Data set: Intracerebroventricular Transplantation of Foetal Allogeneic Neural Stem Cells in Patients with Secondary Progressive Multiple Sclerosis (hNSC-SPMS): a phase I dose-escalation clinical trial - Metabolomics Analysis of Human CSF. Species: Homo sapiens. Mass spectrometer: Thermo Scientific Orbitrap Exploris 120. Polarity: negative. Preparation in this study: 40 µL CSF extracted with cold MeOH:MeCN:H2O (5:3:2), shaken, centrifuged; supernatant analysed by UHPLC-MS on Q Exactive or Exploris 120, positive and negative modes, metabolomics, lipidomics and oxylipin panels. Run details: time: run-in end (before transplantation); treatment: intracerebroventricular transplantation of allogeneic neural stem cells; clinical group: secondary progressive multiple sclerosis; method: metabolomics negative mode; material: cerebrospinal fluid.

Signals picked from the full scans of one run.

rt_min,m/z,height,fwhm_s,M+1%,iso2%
0.08,94.981,1.3e5,8,-,-
0.10,172.994,1.0e5,29,-,-
0.11,112.986,1.2e5,10,-,-
0.17,68.014,1.5e5,8,-,-
0.29,93.021,9.5e4,14,-,-
0.30,91.022,1.1e5,15,-,-
0.30,112.986,1.1e5,4,-,-
0.39,112.986,1.2e5,8,-,-
0.43,114.934,1.1e5,8,-,-
0.49,84.991,7.9e4,13,-,-
0.51,112.986,1.2e5,8,-,-
0.54,325.065,9.3e4,2,-,-
0.55,216.854,2.1e5,1,-,-
0.55,521.643,1.2e5,3,42,-
0.55,358.537,7.4e4,3,38,-
0.55,285.073,4.8e5,5,11,-
0.55,289.068,2.9e5,6,-,-
0.55,87.009,2.6e5,1,-,-
0.55,432.126,1.9e5,4,-,-
0.55,403.009,1.5e5,1,-,-
0.55,272.934,1.2e5,3,-,-
0.55,421.056,1.1e5,4,-,-
0.55,360.003,7.5e4,1,-,-
0.55,336.933,7.3e4,2,-,-
0.56,215.559,3.0e5,4,19,-
0.56,627.207,9.3e4,3,-,-
0.56,228.945,7.2e4,2,-,-
0.56,184.955,1.2e6,2,5,5
0.56,157.123,1.2e5,27,-,-
0.56,178.951,9.9e4,3,-,-
0.56,158.960,8.6e4,1,-,-
0.56,197.885,7.5e4,2,-,-
0.56,303.083,1.3e6,6,16,-
0.56,302.052,1.7e5,6,-,-
0.56,116.949,1.5e5,1,-,-
0.56,271.057,1.4e5,6,-,-
0.56,115.040,1.2e5,25,-,-
0.56,140.965,1.1e5,2,-,-
0.56,256.939,1.1e5,2,-,-
0.56,210.024,8.9e4,4,-,-
0.56,182.960,7.6e4,2,-,-
0.57,290.945,1.0e6,2,-,-
0.57,213.002,3.1e5,3,-,-
0.57,401.051,3.0e5,3,13,-
0.57,274.972,2.8e5,3,-,-
0.57,203.947,2.7e5,3,-,-
0.57,98.025,1.9e5,11,-,-
0.57,168.999,1.9e5,4,-,-
0.57,420.994,1.6e5,3,-,-
0.57,461.146,1.4e5,3,40,-
0.57,460.949,1.4e5,2,-,-
0.57,439.964,1.2e5,2,-,-
0.57,118.942,1.2e5,2,-,-
0.57,358.045,1.1e5,3,-,-
0.57,244.998,9.9e4,2,-,-
0.57,353.899,8.7e4,2,-,-
0.57,320.062,8.4e4,3,-,-
0.57,88.954,7.7e4,3,-,-
0.57,291.945,7.4e4,2,-,-
0.57,390.913,6.8e4,1,-,-
0.57,292.945,1.2e6,3,7,42
0.57,307.958,1.1e6,3,8,15
0.57,435.045,7.3e5,4,19,-
0.57,196.885,6.4e5,2,-,-
0.57,310.953,3.5e5,2,-,-
0.57,328.943,3.4e5,2,11,43
0.57,273.010,3.1e5,3,-,-
0.57,293.943,2.5e5,3,-,-
0.57,240.896,2.3e5,2,-,-
0.57,494.886,2.0e5,2,25,92
0.57,405.029,1.6e5,2,-,-
0.57,158.960,1.5e5,2,-,-
0.57,482.161,1.3e5,4,-,-
0.57,91.022,1.2e5,6,-,-
0.57,261.081,1.2e5,3,-,-
0.57,115.051,1.1e5,17,-,-
0.57,238.896,9.3e4,2,-,-
0.57,464.856,8.9e4,2,-,-
0.57,257.930,8.6e4,1,-,-
0.57,118.945,8.0e4,2,-,-
0.57,355.577,6.7e4,3,-,-
0.58,344.907,1.5e6,2,6,44
0.58,438.966,8.5e5,2,9,36
0.58,247.937,6.4e5,2,-,-
0.58,366.889,2.4e5,2,-,-
0.58,326.934,2.2e5,3,-,-
0.58,345.904,1.9e5,2,-,-
0.58,250.932,1.7e5,3,-,-
0.58,185.955,1.6e5,2,-,-
0.58,314.927,1.6e5,2,-,-
0.58,160.939,1.5e5,2,-,-
0.58,254.949,1.4e5,3,-,-
0.58,206.943,1.2e5,2,-,-
0.58,368.884,1.1e5,2,-,-
0.58,630.993,9.4e4,2,-,-
0.58,279.937,8.8e4,2,-,-
0.58,387.035,7.4e4,3,-,-
0.58,310.969,4.0e5,3,-,-
0.58,98.964,1.5e5,4,-,-
0.58,304.941,1.2e5,2,-,-
0.58,312.953,1.1e5,2,-,-
0.58,348.900,1.0e5,2,-,-
0.58,247.441,9.6e4,1,-,-
0.58,592.853,9.6e4,2,-,-
0.58,258.995,8.7e4,3,-,-
0.58,558.916,8.1e4,2,-,-
0.58,275.008,7.8e4,3,-,-
0.58,124.040,7.7e4,19,-,-
0.58,168.911,7.6e4,2,-,-
0.58,174.955,7.0e4,2,-,-
0.58,258.928,6.9e4,1,-,-
0.58,296.938,6.8e4,3,-,-
0.59,85.029,5.5e5,3,-,-
0.59,442.874,4.8e5,2,-,-
0.59,406.992,3.1e5,2,13,-
0.59,536.934,2.7e5,2,-,-
0.59,444.870,2.0e5,2,-,-
0.59,68.014,1.6e5,23,-,-
0.59,425.003,1.2e5,3,-,-
0.59,538.929,1.1e5,2,-,-
0.59,249.938,8.5e4,2,-,-
0.59,130.965,7.9e4,2,-,-
0.59,594.849,7.4e4,2,-,-
0.59,304.982,7.2e4,2,-,-
0.59,242.891,7.1e4,2,-,-
0.59,248.978,2.6e5,2,-,-
0.59,348.814,1.6e5,2,-,-
0.59,304.898,1.6e5,2,-,-
0.59,330.842,1.0e5,4,-,-
0.59,424.902,8.5e4,3,-,-
0.60,136.892,1.4e6,2,-,-
0.60,98.956,7.9e5,4,-,-
0.60,135.895,4.7e5,2,-,-
0.60,94.981,2.3e5,5,-,-
0.60,132.900,2.1e5,3,-,-
0.60,97.959,1.8e5,3,-,-
0.60,93.021,1.6e5,19,-,-
0.60,137.892,1.5e5,2,-,-
0.60,350.810,1.1e5,2,-,-
0.60,85.029,1.2e6,3,-,-
0.60,237.007,1.1e6,5,-,-
0.60,188.856,7.4e5,2,-,-
0.60,254.982,6.7e5,4,-,-
0.60,196.923,2.6e5,3,-,-
0.60,294.993,1.2e5,1,-,-
0.60,192.849,1.1e5,2,-,-
0.60,158.939,1.1e5,3,-,-
0.60,189.495,7.8e4,3,-,-
0.60,252.018,7.7e4,2,-,-
0.60,260.078,9.1e5,6,-,-
0.60,178.905,8.2e5,4,-,-
0.60,286.909,6.4e5,4,-,-
0.60,216.909,5.9e5,4,-,-
0.60,133.014,5.5e5,3,-,-
0.60,264.943,4.7e5,2,-,-
0.60,174.041,4.2e5,3,-,-
0.60,242.067,3.5e5,6,-,-
0.60,293.045,3.4e5,5,-,-
0.60,599.194,3.1e5,5,28,-
0.60,154.999,2.7e5,3,-,-
0.60,285.911,2.4e5,4,-,-
0.60,286.824,2.3e5,2,-,-
0.60,242.991,2.0e5,2,-,-
0.60,266.940,1.9e5,3,-,-
0.60,204.034,1.5e5,3,-,-
0.60,142.999,1.4e5,3,-,-
0.60,153.869,1.2e5,3,-,-
0.60,209.013,1.1e5,3,-,-
0.60,448.762,8.7e4,2,-,-
0.60,450.759,8.5e4,2,-,-
0.60,192.880,7.9e4,1,-,-
0.60,320.722,7.5e4,2,-,-
0.61,283.914,5.7e5,4,-,-
0.61,154.919,5.6e5,2,-,-
0.61,145.014,4.2e5,3,-,-
0.61,206.860,4.1e5,3,-,-
0.61,264.906,3.3e5,4,-,-
0.61,208.986,2.8e5,3,-,-
0.61,146.046,2.4e5,3,-,-
0.61,259.022,2.3e5,4,-,-
0.61,302.099,2.3e5,2,-,-
0.61,292.712,2.2e5,2,-,-
0.61,180.902,2.1e5,3,-,-
0.61,266.902,2.0e5,2,-,-
0.61,275.125,1.6e5,3,-,-
0.61,207.015,1.6e5,3,-,-
0.61,182.898,1.3e5,2,-,-
0.61,318.094,7.3e4,1,-,-
0.61,268.851,1.8e5,3,-,-
0.61,170.884,1.6e5,2,-,-
0.61,275.108,1.5e5,3,-,-
0.61,594.144,1.1e5,2,-,-
0.61,296.706,8.9e4,2,-,-
0.62,333.059,6.4e5,3,-,-
0.62,167.045,3.1e5,2,-,-
0.62,208.857,3.0e5,3,-,-
0.62,210.029,2.6e5,3,-,-
0.62,645.130,2.6e5,4,55,76
0.62,189.004,2.4e5,3,-,-
0.62,230.067,2.0e5,3,-,-
0.62,355.088,1.9e5,3,-,-
0.62,130.023,1.8e5,3,-,-
0.62,344.075,1.7e5,2,-,-
0.62,132.030,1.6e5,3,-,-
0.62,294.709,1.5e5,2,-,-
0.62,220.916,1.4e5,3,-,-
0.62,396.115,1.4e5,2,-,-
0.62,288.778,1.3e5,3,-,-
0.62,217.016,1.2e5,3,-,-
0.62,118.999,1.2e5,3,-,-
0.62,558.168,3.9e5,3,28,-
0.62,226.996,3.9e5,4,-,-
0.62,193.026,3.6e5,3,-,-
0.62,132.937,3.4e5,3,-,-
0.62,197.022,3.2e5,4,-,-
0.62,180.900,3.0e5,3,-,-
0.62,307.115,2.1e5,3,-,-
0.62,500.090,2.1e5,2,-,-
0.62,259.013,2.1e5,3,-,-
0.62,82.972,2.0e5,3,-,-
0.62,254.078,2.0e5,2,-,-
0.62,156.916,1.7e5,3,-,-
0.62,128.035,1.6e5,2,-,-
0.62,174.017,1.4e5,3,-,-
0.62,839.337,1.3e5,2,-,-
0.62,425.080,1.1e5,2,-,-
0.62,185.012,8.1e4,2,-,-
0.62,335.043,6.9e4,2,-,-
0.63,274.104,1.1e6,3,-,-
0.63,174.012,5.9e5,4,-,-
0.63,209.030,5.6e5,3,-,-
0.63,241.012,4.7e5,3,-,-
0.63,88.988,3.6e5,3,-,-
0.63,481.660,3.4e5,6,-,-
0.63,117.019,2.5e5,4,-,-
0.63,179.903,1.8e5,4,-,-
0.63,840.002,1.7e5,2,-,-
0.63,78.959,1.4e5,3,-,-
0.63,201.071,1.2e5,2,-,-
0.63,303.943,1.0e5,4,-,-
0.63,783.007,9.9e4,2,-,-
0.63,205.035,9.1e5,3,-,-
0.63,112.012,7.7e5,3,-,-
0.63,267.072,6.9e5,3,-,-
0.63,571.112,4.7e5,5,47,62
0.63,96.970,4.3e5,4,-,-
0.63,194.027,3.1e5,3,-,-
0.63,228.993,1.6e5,2,-,-
0.63,694.001,1.5e5,2,-,-
0.63,197.973,1.4e5,2,-,-
0.63,289.115,1.1e5,3,-,-
0.63,126.905,1.0e5,2,-,-
0.63,432.091,9.4e4,2,-,-
0.64,105.019,1.2e6,3,-,-
0.64,171.006,1.1e6,3,-,-
0.64,147.030,9.4e5,3,-,-
0.64,75.009,7.4e5,3,-,-
0.64,202.072,6.3e5,3,-,-
0.64,179.056,4.6e5,3,-,-
0.64,231.099,3.6e5,3,-,-
0.64,197.808,3.5e5,3,-,-
0.64,80.975,3.4e5,5,-,-
0.64,140.976,3.3e5,2,-,-
0.64,149.046,3.3e5,3,-,-
0.64,838.006,2.5e5,2,-,-
0.64,195.811,2.4e5,2,-,-
0.64,248.023,2.3e5,3,-,-
0.64,245.114,2.2e5,2,-,-
0.64,694.667,1.8e5,2,-,-
0.64,170.832,1.6e5,2,-,-
0.64,89.970,1.6e5,2,-,-
0.64,199.805,1.6e5,3,-,-
0.64,337.078,1.2e5,3,-,-
0.64,497.093,7.4e5,5,35,56
0.64,193.035,4.6e5,2,-,-
0.64,170.829,3.5e5,3,-,-
0.64,70.946,3.4e5,3,-,-
0.64,296.038,3.1e5,1,-,-
0.64,193.979,2.8e5,3,-,-
0.64,365.246,2.2e5,5,-,-
0.64,169.832,1.6e5,3,-,-
0.64,123.949,1.4e5,2,-,-
0.64,290.088,1.3e5,3,-,-
0.65,148.864,1.4e6,1,-,-
0.65,154.934,1.2e6,1,-,-
0.65,167.834,9.9e5,3,-,-
0.65,248.966,8.6e5,1,-,-
0.65,204.825,8.4e5,1,-,-
0.65,142.973,3.4e5,2,-,-
0.65,72.943,1.7e5,3,-,-
0.65,160.842,1.6e5,2,-,-
0.65,182.947,9.5e5,2,-,-
0.65,184.944,6.1e5,1,-,-
0.66,674.512,1.4e6,1,64,-
0.66,824.401,1.4e6,1,-,-
0.66,624.540,1.3e6,1,-,-
0.66,646.531,1.3e6,1,-,-
0.66,766.442,1.3e6,1,-,-
0.66,708.483,1.3e6,1,-,-
0.66,593.564,1.2e6,1,-,-
0.66,767.440,1.1e6,1,-,-
0.66,764.445,1.1e6,1,-,-
0.66,765.443,1.1e6,1,-,-
0.66,390.709,1.1e6,1,-,-
0.66,682.499,1.1e6,1,-,-
0.66,789.467,1.1e6,1,-,-
0.66,508.624,1.0e6,1,-,-
0.66,709.482,1.0e6,1,-,-
0.66,791.464,9.2e5,1,-,-
0.66,587.573,8.8e5,1,-,-
0.66,856.375,8.2e5,1,-,-
0.66,740.458,7.7e5,1,-,-
0.66,645.532,7.4e5,1,-,-
0.66,850.385,6.9e5,1,-,-
0.66,763.446,6.7e5,1,-,-
0.66,192.988,6.3e5,1,-,-
0.66,968.297,5.9e5,1,-,-
0.66,450.665,5.4e5,1,-,-
0.66,510.620,4.1e5,1,-,-
0.66,732.470,3.8e5,1,-,-
0.66,800.414,1.5e6,1,-,-
0.66,852.381,1.5e6,1,57,105
0.66,912.337,1.4e6,1,-,-
0.66,274.792,1.4e6,1,-,-
0.66,707.485,1.3e6,1,-,-
0.66,286.772,1.2e6,1,-,-
0.66,282.778,1.0e6,1,-,-
0.66,332.751,1.0e6,1,-,-
0.66,802.411,9.2e5,1,-,-
0.66,626.537,9.0e5,1,-,-
0.66,914.334,7.9e5,1,-,-
0.66,884.356,7.3e5,1,-,-
0.66,910.341,6.8e5,1,-,-
0.66,232.983,6.2e5,1,-,-
0.66,568.579,6.0e5,1,-,-
0.66,520.604,5.4e5,1,-,-
0.66,704.489,4.8e5,1,-,-
0.66,402.689,3.8e5,1,-,-
0.67,260.979,7.6e5,1,-,-
0.67,124.991,6.2e5,2,-,-
0.67,320.935,4.3e5,1,-,-
0.67,110.899,4.0e5,1,-,-
0.67,120.032,3.1e5,35,-,-
0.67,218.874,1.5e6,1,-,-
0.67,80.917,7.4e5,3,-,-
0.67,205.018,6.1e5,1,-,-
0.67,262.976,5.4e5,2,-,-
0.68,403.021,1.5e6,1,-,-
0.68,350.963,1.4e6,1,-,-
0.68,267.072,1.3e6,1,-,-
0.68,499.040,1.2e6,1,-,-
0.68,219.045,1.1e6,1,-,-
0.68,321.018,1.1e6,1,-,-
0.68,239.015,5.8e5,1,-,-
0.68,74.962,4.3e5,1,-,-
0.68,241.093,1.9e5,1,-,-
0.68,358.995,1.5e6,2,-,-
0.68,349.049,1.4e6,1,-,-
0.68,633.036,1.4e6,1,-,-
0.68,440.998,1.2e6,1,-,-
0.68,267.046,1.2e6,1,-,-
0.68,619.020,1.0e6,1,-,-
0.68,402.974,1.0e6,1,-,-
0.68,431.052,9.5e5,1,-,-
0.68,177.040,9.4e5,1,-,-
0.68,523.001,8.4e5,2,-,-
0.68,325.125,7.6e5,1,-,-
0.68,484.977,6.0e5,1,-,-
0.68,194.989,5.7e5,2,-,-
0.68,714.955,5.0e5,1,-,-
0.68,388.959,4.6e5,1,-,-
0.68,73.030,4.6e5,4,-,-
0.68,275.054,4.4e5,1,-,-
0.68,605.004,3.9e5,2,-,-
0.68,125.024,3.2e5,1,-,-
0.68,104.035,2.8e5,1,-,-
0.68,186.038,2.4e5,1,-,-
0.69,131.035,1.6e6,3,-,-
0.69,212.065,1.5e6,1,-,-
0.69,88.040,1.4e6,1,-,-
0.69,261.059,1.2e6,1,-,-
0.69,130.062,9.7e5,1,-,-
0.69,121.051,7.2e5,1,-,-
0.69,118.051,6.2e5,2,-,-
0.69,309.068,4.9e5,1,-,-
0.69,724.984,4.6e5,8,-,-
0.69,235.020,4.4e5,1,-,-
0.69,114.028,4.0e5,2,-,-
0.69,567.027,3.8e5,1,-,-
0.69,404.971,3.3e5,1,-,-
0.69,471.034,2.5e5,2,-,-
0.69,133.051,2.2e5,2,-,-
0.69,806.987,2.1e5,2,-,-
0.69,154.062,9.3e5,2,-,-
0.69,628.966,4.4e5,4,-,-
0.69,343.062,3.7e5,2,-,-
0.69,377.055,2.7e5,1,-,-
0.69,553.012,2.6e5,6,-,-
0.70,151.026,1.5e6,1,-,-
0.70,297.119,1.4e6,1,-,-
